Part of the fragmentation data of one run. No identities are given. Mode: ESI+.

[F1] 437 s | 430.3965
113.9621 12 | 121.1143 13 | 141.0073 11 | 161.9625 14 | 170.1082 11 | 184.0742 13 | 211.1758 14 | 225.0569 13 | 226.0433 14 | 251.0887 12 | 275.1571 13 | 307.1148 12 | 310.1918 11 | 311.1320 12 | 311.2940 100 | 312.2971 29 | 313.3089 12 | 355.9728 11 | 363.2002 15 | 424.2038 13 | 428.2429 12 | 428.3690 19

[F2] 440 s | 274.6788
104.1074 77 | 112.9900 36 | 118.9209 56 | 124.9977 23 | 130.0242 19 | 135.1164 30 | 136.9307 100 | 154.9420 23 | 161.1339 17 | 162.9471 43 | 167.0409 21 | 176.9641 30 | 180.9541 25 | 184.0728 56 | 192.9570 28 | 195.1222 22 | 198.1565 20 | 208.0101 32 | 210.9697 21 | 228.9813 30 | 240.0311 26 | 273.1700 44

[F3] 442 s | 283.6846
104.1090 100 | 112.0176 87 | 115.9678 68 | 120.0845 74 | 139.1132 69 | 158.0435 68 | 163.1229 69 | 164.9430 73 | 176.9743 76 | 179.1307 77 | 184.0720 77 | 191.1752 73 | 192.9709 73 | 194.9762 71 | 197.0454 68 | 202.0045 85 | 210.1152 77 | 210.9642 95 | 215.0874 69 | 221.0110 76 | 232.0822 71 | 261.0951 71

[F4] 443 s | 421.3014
109.0671 24 | 139.0334 30 | 140.1457 25 | 146.1076 25 | 149.0108 24 | 163.0746 26 | 166.1004 28 | 184.0737 40 | 191.0679 26 | 193.0815 27 | 237.9925 27 | 241.1068 26 | 308.7066 32 | 315.1463 28 | 315.2205 31 | 361.2611 28 | 367.1917 40 | 367.2176 46 | 376.8050 25 | 403.2831 100 | 416.9010 31 | 419.2782 83

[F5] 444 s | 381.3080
104.1121 30 | 107.0860 27 | 123.0789 39 | 123.1198 30 | 133.1006 43 | 133.9622 29 | 135.0725 26 | 163.1520 28 | 165.1289 51 | 177.1703 28 | 179.1477 100 | 181.1154 57 | 195.1730 27 | 203.1461 29 | 239.1730 27 | 282.8926 29 | 293.2027 43 | 303.2674 41 | 313.2589 27 | 322.2631 27 | 349.2708 52 | 363.3133 27

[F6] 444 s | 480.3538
98.0984 23 | 104.1067 44 | 105.0679 23 | 133.0630 22 | 135.1211 21 | 173.0276 24 | 174.1237 18 | 184.0783 20 | 211.9657 22 | 218.0739 18 | 257.1417 18 | 264.2725 20 | 265.1662 19 | 277.1111 28 | 279.7281 22 | 293.1880 26 | 308.3303 100 | 309.3286 50 | 317.1848 21 | 367.1978 34 | 379.7160 20 | 478.3241 32

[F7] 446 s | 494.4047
98.8547 5 | 104.1063 5 | 109.0043 15 | 112.9972 5 | 123.0414 5 | 136.9947 5 | 150.0680 49 | 151.0728 13 | 168.0780 100 | 169.0813 10 | 208.1122 5 | 224.1036 16 | 308.0533 5 | 363.2869 5 | 371.1973 5 | 425.2549 5 | 438.2134 5 | 454.1675 7 | 474.4516 5 | 476.3831 17 | 477.3877 11 | 492.3845 6

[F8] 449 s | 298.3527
104.1065 100 | 130.0251 55 | 135.0821 48 | 136.9292 68 | 137.0905 45 | 162.9430 86 | 163.0051 62 | 171.1274 53 | 172.9609 84 | 174.1346 54 | 180.9526 46 | 184.0770 58 | 185.1262 46 | 194.1122 48 | 194.9589 48 | 194.9839 53 | 210.9879 84 | 220.0422 47 | 221.1448 47 | 228.0557 52 | 230.9775 47 | 241.0024 48

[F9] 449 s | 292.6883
91.0580 63 | 104.1077 100 | 112.9953 84 | 130.0274 70 | 133.1001 55 | 135.1168 50 | 162.9438 60 | 175.1051 53 | 180.9608 51 | 181.0731 64 | 190.1080 71 | 200.1255 53 | 205.1177 54 | 210.9722 49 | 228.9783 93 | 229.9834 54 | 236.9779 75 | 240.0290 65 | 243.0553 50 | 254.1447 59 | 258.0399 57 | 284.1797 63

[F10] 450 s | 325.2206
113.0227 48 | 119.0867 100 | 120.1109 42 | 128.9809 32 | 133.0632 36 | 133.1023 35 | 135.1167 32 | 146.1031 44 | 167.0331 39 | 167.0511 33 | 168.0610 33 | 169.0714 31 | 178.0910 33 | 184.0773 38 | 189.0899 36 | 193.0819 34 | 193.1123 43 | 195.0449 36 | 214.9553 36 | 247.1024 34 | 279.1796 36 | 323.3461 40

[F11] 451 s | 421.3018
131.0027 10 | 131.0907 23 | 135.0797 10 | 145.1016 11 | 170.0251 9 | 175.0971 13 | 175.1487 10 | 185.1260 15 | 190.1587 10 | 213.9934 10 | 223.1559 10 | 303.1201 9 | 309.2062 18 | 332.1877 16 | 367.2623 10 | 385.2707 16 | 386.2641 14 | 389.2701 9 | 403.2830 100 | 404.2832 21 | 419.2733 13 | 419.3063 12

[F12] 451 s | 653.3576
149.0601 42 | 175.9567 54 | 261.1020 43 | 270.3219 44 | 327.1915 57 | 341.1803 62 | 347.1973 59 | 348.1965 100 | 349.1684 63 | 388.2773 46 | 452.7439 47 | 501.2767 43 | 526.6487 54 | 550.1804 86 | 561.2752 78 | 575.3166 62 | 593.3184 79 | 593.3924 46 | 594.3256 50 | 609.3605 43 | 635.3325 75 | 636.3254 49

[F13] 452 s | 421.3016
86.9814 7 | 109.0632 12 | 119.0836 13 | 147.0429 14 | 151.0520 8 | 163.1538 7 | 175.0942 7 | 184.1282 8 | 205.0630 7 | 221.1210 13 | 225.1285 9 | 250.1466 8 | 286.0857 7 | 327.2061 8 | 332.1947 9 | 341.1787 9 | 385.2671 10 | 386.2779 7 | 403.2798 100 | 404.2818 31 | 405.2885 9 | 419.2723 21

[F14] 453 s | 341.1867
74.9238 62 | 97.9683 66 | 105.0002 64 | 109.0653 62 | 125.0244 62 | 151.0569 65 | 154.0832 75 | 163.0394 69 | 165.0233 87 | 184.0363 61 | 204.0610 65 | 205.0609 97 | 206.0532 71 | 209.0524 100 | 223.0621 82 | 231.0832 68 | 233.0861 70 | 245.0887 65 | 245.1261 60 | 268.2057 62 | 274.9128 70 | 285.1204 68

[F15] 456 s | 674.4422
116.0773 35 | 133.0999 45 | 144.0648 35 | 162.0851 35 | 190.0747 100 | 191.0820 32 | 255.1479 32 | 283.7070 40 | 284.1799 36 | 321.1997 32 | 323.2289 36 | 326.1769 58 | 347.1935 96 | 348.1935 33 | 367.1942 40 | 374.3046 41 | 377.1842 33 | 392.1970 34 | 403.2848 72 | 483.3326 34 | 495.2278 39 | 527.2059 37

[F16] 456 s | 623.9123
160.0568 11 | 213.1586 9 | 219.1011 9 | 221.0794 11 | 221.1193 11 | 367.1899 10 | 386.2756 9 | 403.3430 10 | 411.2659 10 | 413.2684 10 | 421.2775 9 | 422.2564 100 | 422.7597 70 | 423.2577 26 | 423.7212 11 | 424.7488 9 | 425.2665 27 | 441.2228 9 | 475.8189 10 | 501.3009 13 | 621.2896 12 | 621.4227 15

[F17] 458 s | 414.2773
119.0863 24 | 155.1053 27 | 159.1218 29 | 195.0368 32 | 202.0985 26 | 209.1188 28 | 237.1374 23 | 243.1671 26 | 252.1371 25 | 275.0913 24 | 284.1804 31 | 314.0353 29 | 315.2215 26 | 325.2012 33 | 341.1772 29 | 343.1873 25 | 347.2045 50 | 361.2914 25 | 397.2686 100 | 398.2750 37 | 400.0608 25 | 411.7815 32

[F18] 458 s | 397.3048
107.0894 35 | 109.0986 70 | 112.0558 39 | 124.9956 37 | 125.0631 35 | 135.0799 35 | 137.0592 34 | 137.1814 35 | 138.0715 45 | 153.1293 35 | 163.0650 45 | 181.1245 100 | 182.1272 55 | 193.1236 35 | 195.1395 53 | 196.1463 45 | 207.2293 41 | 227.1790 38 | 267.1625 37 | 307.2285 37 | 325.2400 35 | 377.2545 35

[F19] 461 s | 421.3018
121.0640 31 | 123.1158 56 | 139.0386 38 | 141.9070 33 | 159.0289 31 | 163.0726 31 | 222.1880 29 | 234.1098 44 | 239.0014 30 | 248.0674 31 | 286.1803 31 | 287.1576 31 | 310.3324 31 | 311.2517 33 | 322.2999 33 | 349.1902 35 | 359.2552 31 | 401.3040 49 | 403.2729 41 | 403.3012 37 | 404.2862 42 | 419.2762 100

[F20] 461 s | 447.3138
118.9187 42 | 133.1025 46 | 134.0824 47 | 142.9355 46 | 182.0923 49 | 193.0490 44 | 229.1663 48 | 237.1037 45 | 271.1640 69 | 307.1884 44 | 317.1397 59 | 325.1934 48 | 335.2550 45 | 363.3182 53 | 369.2681 43 | 397.2751 44 | 411.2809 50 | 412.2877 44 | 429.2954 100 | 431.2940 49 | 444.2976 43 | 445.3037 80

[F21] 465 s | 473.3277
105.0722 5 | 122.1129 8 | 153.0867 5 | 161.0859 6 | 171.1038 7 | 173.1415 5 | 175.1452 11 | 186.0180 6 | 201.1646 10 | 203.1692 5 | 232.1221 5 | 233.1694 5 | 267.2040 6 | 299.1655 5 | 303.2338 16 | 326.2037 5 | 341.1789 100 | 342.1822 38 | 344.2017 7 | 345.1747 6 | 359.1907 7 | 471.2783 6

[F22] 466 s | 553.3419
119.0853 39 | 121.0644 35 | 121.1012 42 | 136.0903 33 | 149.0552 37 | 158.1091 33 | 169.1058 32 | 184.0747 79 | 196.1240 36 | 197.1291 58 | 199.1451 35 | 211.1123 35 | 211.1477 44 | 212.1561 32 | 236.1533 34 | 249.1619 45 | 251.1282 34 | 260.1292 34 | 317.1950 32 | 319.1991 36 | 347.1990 37 | 369.3379 100

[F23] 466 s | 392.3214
117.0702 10 | 123.1113 11 | 145.0994 10 | 149.0287 10 | 149.1321 13 | 150.0914 20 | 165.0892 10 | 179.1819 11 | 181.0543 10 | 181.0865 11 | 198.1427 10 | 210.1216 10 | 262.1790 100 | 262.2078 12 | 263.1842 25 | 264.1535 11 | 267.1704 18 | 277.1815 11 | 285.1642 14 | 301.1554 10 | 307.2196 11 | 390.2494 10

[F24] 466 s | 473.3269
117.0939 25 | 163.1463 25 | 197.1298 26 | 209.1169 31 | 224.1056 23 | 267.1541 28 | 287.0529 25 | 295.1927 23 | 301.1450 23 | 309.1693 23 | 317.1750 24 | 341.0999 30 | 341.1770 100 | 367.1292 35 | 367.2398 23 | 374.0834 24 | 389.2744 28 | 402.2691 32 | 416.3253 31 | 471.2646 26 | 471.3071 53 | 473.3221 25

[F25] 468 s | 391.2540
105.0761 36 | 119.0878 27 | 123.0470 44 | 127.0329 30 | 131.0834 37 | 149.0210 43 | 169.0013 26 | 179.0723 26 | 212.1194 35 | 235.1000 30 | 242.1434 27 | 251.1798 28 | 252.0796 27 | 262.1776 92 | 263.1803 55 | 267.1633 32 | 292.8781 26 | 299.1789 30 | 325.1603 30 | 331.1725 28 | 367.1841 35 | 389.2495 100

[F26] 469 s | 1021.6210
192.1425 16 | 204.0823 17 | 367.1957 23 | 389.1402 15 | 391.2467 100 | 391.2820 19 | 392.2442 22 | 392.2863 17 | 392.3119 18 | 393.2578 13 | 394.2965 13 | 395.2767 22 | 395.3841 13 | 475.3537 15 | 488.2674 13 | 491.2714 13 | 546.4110 14 | 611.2544 13 | 653.3597 27 | 670.3575 13 | 697.2271 13 | 1019.5889 13

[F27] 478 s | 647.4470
149.0601 10 | 157.0944 9 | 207.0571 8 | 209.1099 8 | 211.1467 11 | 237.1622 8 | 240.9125 10 | 301.1930 9 | 310.0584 9 | 312.0804 9 | 316.1050 10 | 327.2158 16 | 343.1143 9 | 343.1940 100 | 344.1986 27 | 361.2034 19 | 367.1977 13 | 373.2096 12 | 403.2953 8 | 432.2893 9 | 493.3650 9 | 553.3400 9

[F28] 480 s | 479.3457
110.0799 28 | 120.0870 25 | 125.1002 31 | 164.0322 27 | 167.1413 25 | 247.1371 25 | 255.0052 28 | 259.1473 25 | 271.2065 27 | 279.1947 38 | 291.1495 29 | 292.1162 27 | 309.1579 26 | 321.2465 27 | 349.2029 35 | 352.2288 29 | 360.2322 36 | 361.2336 100 | 443.3070 56 | 461.3263 34 | 477.2791 28 | 477.3427 34

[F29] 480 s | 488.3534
145.1018 39 | 147.1202 43 | 155.0979 41 | 161.1467 45 | 191.1483 40 | 219.0837 40 | 225.0869 51 | 243.1174 39 | 249.0934 39 | 263.1484 38 | 265.1216 44 | 267.0956 39 | 305.1473 39 | 327.3935 39 | 343.1923 67 | 367.1971 100 | 368.2003 77 | 374.2137 51 | 385.1958 41 | 443.8067 43 | 469.1998 40 | 485.9446 46

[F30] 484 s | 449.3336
107.0831 26 | 182.0517 16 | 193.0791 19 | 251.1422 15 | 265.1083 14 | 267.1571 15 | 287.1874 16 | 307.2053 16 | 335.1743 17 | 350.2505 15 | 353.1918 15 | 359.2471 14 | 363.2038 14 | 377.1496 14 | 387.3052 18 | 409.3129 15 | 414.3009 14 | 415.3062 14 | 431.3115 100 | 432.3174 37 | 447.2005 18 | 447.2948 58

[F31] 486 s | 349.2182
98.0607 27 | 109.0609 27 | 109.0880 25 | 111.0780 33 | 121.1031 26 | 123.0823 35 | 133.1029 33 | 135.0564 34 | 144.0915 27 | 149.0939 27 | 150.0627 27 | 151.1105 27 | 163.1129 27 | 179.1444 100 | 199.1520 27 | 225.0744 28 | 244.1109 26 | 249.1556 29 | 264.1917 27 | 278.1924 28 | 294.2045 32 | 305.1606 27

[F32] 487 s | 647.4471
121.0639 4 | 149.0974 3 | 157.0995 3 | 173.1349 3 | 235.1445 4 | 249.1340 3 | 259.0981 4 | 305.1541 3 | 314.1972 5 | 327.2145 9 | 328.2161 5 | 343.1946 100 | 344.1977 26 | 345.1588 4 | 345.1984 7 | 361.2036 13 | 362.2118 5 | 363.2874 5 | 512.3055 5 | 527.4186 3 | 553.3332 3 | 575.3297 3

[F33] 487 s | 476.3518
93.0745 10 | 101.1015 11 | 138.1059 9 | 147.1177 10 | 159.1166 9 | 163.1156 11 | 203.1791 10 | 207.0686 9 | 246.2273 9 | 298.1406 11 | 305.2471 21 | 336.1918 11 | 343.1941 100 | 344.1959 11 | 349.2114 10 | 350.2096 9 | 361.2075 18 | 379.2204 11 | 381.7244 9 | 473.3656 16 | 474.3628 11 | 474.3980 12

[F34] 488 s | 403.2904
109.0653 18 | 123.0892 25 | 148.1091 19 | 151.1254 22 | 152.0762 21 | 155.0903 23 | 171.0284 20 | 217.1553 17 | 235.0088 21 | 236.2094 18 | 249.0367 18 | 256.1569 23 | 281.1385 19 | 296.2158 18 | 302.7773 20 | 327.2241 25 | 337.1946 23 | 361.2078 19 | 363.2954 32 | 385.2716 100 | 386.2727 37 | 401.2940 28

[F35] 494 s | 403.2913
107.0831 17 | 132.0230 13 | 137.0951 14 | 179.1418 15 | 201.1460 12 | 223.1233 13 | 257.1390 14 | 261.1343 14 | 281.2151 32 | 291.1237 12 | 295.2198 14 | 297.2146 25 | 299.2292 49 | 317.2389 29 | 363.2881 23 | 373.2627 18 | 373.2906 14 | 384.1939 13 | 385.2748 100 | 386.2790 26 | 401.2277 13 | 401.3054 16

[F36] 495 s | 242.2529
98.0945 48 | 101.0196 38 | 110.9734 27 | 112.9890 26 | 123.0871 39 | 126.0391 34 | 131.0015 100 | 132.9945 38 | 135.0822 36 | 140.9153 37 | 149.0091 40 | 149.1356 39 | 157.0098 42 | 157.1146 38 | 168.0406 46 | 171.1153 42 | 175.0209 26 | 182.1513 34 | 191.1125 39 | 203.8934 44 | 210.2312 34 | 226.1242 37

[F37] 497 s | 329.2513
100.9876 89 | 107.0935 66 | 110.0612 77 | 113.9813 66 | 133.1025 77 | 145.0970 74 | 149.0093 77 | 154.0364 74 | 167.0745 60 | 181.0919 100 | 207.0575 77 | 207.1878 81 | 209.1160 77 | 219.2047 60 | 271.0919 94 | 281.1388 87 | 299.0799 68 | 312.3165 83 | 315.2216 77 | 317.2354 92 | 318.2323 79 | 321.2681 83

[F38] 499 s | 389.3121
97.0641 45 | 105.0762 43 | 123.0837 40 | 135.0912 40 | 139.1205 48 | 143.9913 37 | 145.0968 45 | 158.0112 45 | 163.0240 49 | 179.1438 100 | 180.1527 44 | 187.1326 46 | 193.1675 35 | 196.1359 57 | 202.1123 45 | 203.1038 36 | 205.1427 37 | 212.1485 62 | 249.1118 61 | 322.2421 40 | 325.2215 39 | 346.2173 43

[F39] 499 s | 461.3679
112.9930 27 | 121.1010 27 | 140.9647 28 | 156.1106 26 | 167.1051 41 | 181.0808 25 | 184.9824 27 | 190.0626 32 | 226.9477 34 | 230.1008 28 | 273.1466 26 | 277.1181 27 | 299.2342 28 | 337.2507 26 | 345.2125 28 | 351.1188 31 | 351.2269 28 | 431.3103 100 | 443.3026 28 | 443.3408 27 | 459.3305 31 | 459.4041 42

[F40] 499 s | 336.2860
100.0773 24 | 109.1001 41 | 113.0077 31 | 114.0981 27 | 121.0614 31 | 123.1200 27 | 131.0019 24 | 137.1344 25 | 151.1080 27 | 152.0490 24 | 177.1217 28 | 178.1298 89 | 187.1354 100 | 189.0540 25 | 205.1491 37 | 207.0998 25 | 224.1487 27 | 280.2310 27 | 291.1910 26 | 294.8466 27 | 309.1790 31 | 317.2770 37

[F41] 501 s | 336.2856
99.1181 11 | 103.0217 13 | 109.1032 11 | 112.0325 11 | 112.9909 12 | 131.0012 32 | 149.0309 13 | 158.0938 14 | 178.1303 37 | 179.1417 17 | 183.1005 12 | 187.1340 100 | 188.1402 11 | 189.1610 11 | 196.1384 46 | 205.1475 31 | 206.1531 11 | 259.0829 11 | 262.1159 11 | 277.1797 13 | 290.1055 11 | 295.1991 22

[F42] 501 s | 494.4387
153.0472 4 | 168.0713 4 | 175.9513 4 | 221.1357 5 | 284.2236 4 | 323.2254 4 | 334.7480 4 | 335.2143 4 | 336.2792 100 | 336.4028 4 | 336.7812 54 | 337.2816 17 | 338.2804 4 | 339.2874 5 | 344.2606 4 | 345.2582 4 | 347.2101 4 | 350.7758 4 | 361.2718 6 | 475.2760 4 | 492.3517 4 | 492.3642 4

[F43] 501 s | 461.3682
113.0290 39 | 174.0977 40 | 178.1321 49 | 179.0671 48 | 193.0882 39 | 224.1395 69 | 260.1316 39 | 309.1829 40 | 336.2837 100 | 336.7758 66 | 351.2232 43 | 355.2491 56 | 358.2854 42 | 373.2764 44 | 373.3057 45 | 373.3420 79 | 399.3518 45 | 401.3202 48 | 431.3243 56 | 443.3553 100 | 444.3346 53 | 459.3426 48

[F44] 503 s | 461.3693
128.0783 34 | 128.9537 34 | 132.9645 34 | 151.0724 35 | 178.1255 35 | 187.1263 41 | 196.1527 39 | 209.0609 36 | 215.1525 53 | 224.1619 52 | 246.1928 41 | 281.2051 35 | 313.2030 38 | 336.2807 40 | 336.7862 53 | 371.2274 37 | 373.2616 45 | 399.3598 37 | 415.2806 48 | 431.3097 52 | 443.3524 100 | 459.3491 45

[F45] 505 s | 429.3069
102.9167 50 | 121.8865 39 | 123.1223 37 | 124.1203 53 | 125.0244 59 | 137.0950 37 | 137.1323 36 | 153.0497 40 | 155.0506 37 | 174.9707 42 | 175.1550 64 | 179.1391 48 | 181.1211 47 | 217.0761 40 | 234.1400 42 | 269.1747 39 | 275.1570 45 | 300.1405 38 | 328.2148 41 | 364.2454 42 | 411.2936 100 | 411.7729 45

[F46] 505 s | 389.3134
105.0661 18 | 108.9925 19 | 109.0659 51 | 109.0964 22 | 123.0842 33 | 135.0820 21 | 135.1197 27 | 149.0188 22 | 159.1182 19 | 174.1476 21 | 175.0313 20 | 177.1228 31 | 179.1413 100 | 191.0711 20 | 205.1537 23 | 227.1038 21 | 294.2255 18 | 314.1760 19 | 345.2046 18 | 387.1213 21 | 387.2114 33 | 387.2469 29

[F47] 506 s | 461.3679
141.1444 50 | 165.0865 52 | 177.0541 42 | 196.1416 41 | 199.0990 43 | 203.1777 49 | 256.2620 41 | 294.9839 52 | 296.1096 46 | 313.2066 41 | 351.2160 45 | 364.1832 46 | 373.3378 65 | 389.2466 43 | 399.3640 45 | 431.3112 100 | 443.2447 50 | 443.3581 68 | 443.3955 45 | 458.2576 51 | 458.8074 50 | 459.3037 74

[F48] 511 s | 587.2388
149.1307 7 | 165.0865 7 | 225.1047 7 | 265.1701 12 | 270.2780 31 | 271.2765 12 | 301.2071 8 | 395.3926 7 | 461.1724 7 | 476.1577 8 | 511.2144 10 | 527.2120 12 | 528.2078 9 | 529.2100 10 | 541.1951 7 | 543.2451 21 | 544.2354 8 | 554.4199 7 | 585.3611 14 | 585.3924 10 | 585.4941 11 | 587.2302 100

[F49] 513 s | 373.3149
98.9757 43 | 106.0806 40 | 125.1248 41 | 153.0229 42 | 159.1094 36 | 166.1677 43 | 179.1022 43 | 181.0519 37 | 193.0630 42 | 194.0626 37 | 199.0320 37 | 209.0125 36 | 210.0151 37 | 227.0982 48 | 244.8306 35 | 249.0874 42 | 251.1617 38 | 255.1613 48 | 263.1035 45 | 315.1758 37 | 355.2453 37 | 371.2249 100

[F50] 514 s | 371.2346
97.0643 41 | 109.1071 37 | 111.0825 42 | 125.0602 45 | 133.1025 100 | 135.1192 36 | 139.0034 41 | 161.1392 34 | 165.0432 43 | 179.1473 34 | 181.0518 44 | 181.0839 36 | 186.0943 47 | 199.0712 43 | 210.0611 41 | 234.1098 35 | 281.0554 40 | 287.1407 41 | 301.1797 41 | 309.1415 40 | 316.1552 35 | 340.2589 36

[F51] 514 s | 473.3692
123.0452 30 | 137.0789 28 | 149.1333 40 | 163.0778 40 | 165.1046 42 | 223.1354 32 | 227.1221 31 | 236.1240 30 | 237.1210 31 | 259.1475 32 | 265.1606 34 | 270.0836 30 | 294.1576 31 | 295.1484 33 | 341.1847 38 | 358.8216 40 | 359.2553 32 | 387.2942 36 | 415.3637 31 | 435.1950 30 | 471.3411 100 | 473.3666 72

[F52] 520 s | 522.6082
87.1131 69 | 98.9833 63 | 163.1535 64 | 190.0597 59 | 199.0594 66 | 204.0948 55 | 211.8991 69 | 223.1021 64 | 253.0031 58 | 260.1024 66 | 263.0542 55 | 268.1596 62 | 307.1491 58 | 311.1771 56 | 381.1952 56 | 429.2807 64 | 465.2795 58 | 475.1583 71 | 479.2734 59 | 484.1814 60 | 503.3703 70 | 520.3638 100

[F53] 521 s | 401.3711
74.9754 14 | 106.0865 16 | 109.1017 100 | 110.1056 32 | 125.1312 22 | 160.1147 13 | 163.0647 18 | 178.1255 15 | 183.0224 14 | 194.0815 19 | 195.0309 16 | 221.1149 14 | 236.1388 15 | 244.0738 16 | 253.1490 14 | 275.1206 16 | 277.2076 14 | 296.2018 15 | 305.1470 14 | 313.1959 17 | 345.2362 13 | 375.2386 16

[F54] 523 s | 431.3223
91.0559 46 | 99.0864 60 | 123.0843 53 | 158.9583 48 | 179.1043 46 | 190.1696 60 | 223.1706 48 | 235.1428 48 | 275.1172 49 | 293.1201 53 | 342.7813 51 | 345.2731 49 | 347.2298 51 | 376.2648 59 | 391.3246 100 | 411.2195 51 | 413.2977 72 | 414.3138 47 | 415.2776 51 | 428.3331 47 | 429.3359 100 | 431.3161 65

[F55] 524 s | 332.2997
104.9946 56 | 124.0226 60 | 124.0470 75 | 125.0577 53 | 131.0003 53 | 135.0588 68 | 150.0653 56 | 151.1106 100 | 165.1298 60 | 176.1177 86 | 179.0670 70 | 191.0682 33 | 193.0735 37 | 203.1123 93 | 210.2280 54 | 212.0760 72 | 249.1021 84 | 257.0558 93 | 259.1149 81 | 273.1203 81 | 286.2134 67 | 332.2961 77

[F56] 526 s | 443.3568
134.0868 21 | 141.0852 21 | 155.0778 23 | 195.1310 21 | 208.1410 19 | 233.1572 20 | 240.1038 24 | 245.1415 18 | 255.1670 18 | 290.1598 18 | 324.2352 19 | 330.2442 25 | 341.2318 21 | 345.1364 20 | 345.1918 18 | 347.2954 18 | 373.2980 18 | 391.3107 22 | 401.2991 19 | 441.3220 29 | 441.3503 22 | 443.3519 100

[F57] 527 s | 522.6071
79.9817 72 | 123.0401 100 | 133.0861 59 | 135.1213 55 | 183.1247 71 | 195.1119 74 | 201.1232 64 | 221.1623 65 | 223.1308 56 | 225.1314 56 | 263.1029 59 | 266.1495 55 | 283.2346 62 | 377.3621 59 | 464.3188 79 | 479.2706 79 | 481.2382 68 | 490.3193 87 | 506.5150 92 | 519.2906 62 | 520.2710 74 | 520.3575 94

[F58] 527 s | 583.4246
107.0851 23 | 109.1026 23 | 121.1098 23 | 133.1068 29 | 155.0629 27 | 158.1113 41 | 160.1248 22 | 165.0889 27 | 171.1454 27 | 183.1156 35 | 184.0735 100 | 191.1419 23 | 194.1175 24 | 209.1332 46 | 264.9300 23 | 274.9357 27 | 279.1961 24 | 292.1774 24 | 369.2587 25 | 397.3694 36 | 436.0166 25 | 580.4346 28

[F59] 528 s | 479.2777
110.1048 10 | 111.1221 15 | 153.1234 10 | 179.0802 10 | 191.1010 10 | 210.1557 9 | 226.2525 14 | 240.2594 12 | 251.1735 10 | 254.2844 100 | 258.2789 49 | 282.3127 13 | 286.3106 15 | 300.8888 9 | 310.3473 14 | 374.2481 11 | 391.2473 15 | 418.3044 9 | 434.9529 10 | 464.5218 65 | 465.5246 17 | 477.3174 16

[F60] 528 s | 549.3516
125.0999 67 | 133.0630 47 | 137.0599 61 | 151.0689 54 | 155.0950 47 | 195.1002 48 | 207.0637 67 | 221.0851 57 | 226.0806 47 | 278.1526 57 | 368.2275 49 | 382.6655 71 | 421.1750 48 | 475.3449 49 | 477.2779 47 | 489.2793 49 | 491.3336 70 | 546.2759 47 | 547.3497 58 | 547.3918 100 | 547.4179 74 | 547.4757 74

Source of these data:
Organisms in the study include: Acropora, Porites
Instrument: maXis
Material: coral or algae tissue disc
Extract: 70% methanol
Setting: Vostok island
Transect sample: E
Method: maXis qTOF positive mode
Title: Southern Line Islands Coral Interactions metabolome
